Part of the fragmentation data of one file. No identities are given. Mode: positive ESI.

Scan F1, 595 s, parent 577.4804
441.3678=0.03,
577.4808=1.00

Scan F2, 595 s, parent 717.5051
325.2133=0.15,
355.2236=0.28,
385.2704=0.14,
463.2811=0.54,
717.5006=1.00

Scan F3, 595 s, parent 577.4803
441.3672=0.02,
577.4808=1.00

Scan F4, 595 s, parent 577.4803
577.4808=1.00

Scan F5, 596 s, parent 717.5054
325.2134=0.71,
355.2237=0.40,
385.2707=0.10,
463.2812=1.00

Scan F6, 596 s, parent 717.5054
325.2133=0.29,
355.2238=0.28,
385.2707=0.16,
463.2812=0.51,
717.4959=1.00

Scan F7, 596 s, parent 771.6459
771.6462=1.00

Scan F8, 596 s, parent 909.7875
909.7886=1.00

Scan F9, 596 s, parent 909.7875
69.0699=0.02,
81.0699=0.02,
95.0855=0.02,
625.5173=0.02,
627.5319=0.03,
824.6808=0.02,
909.7890=1.00

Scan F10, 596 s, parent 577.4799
577.4799=1.00

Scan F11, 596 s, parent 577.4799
441.3678=0.02,
577.4803=1.00

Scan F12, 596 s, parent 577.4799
577.4799=1.00
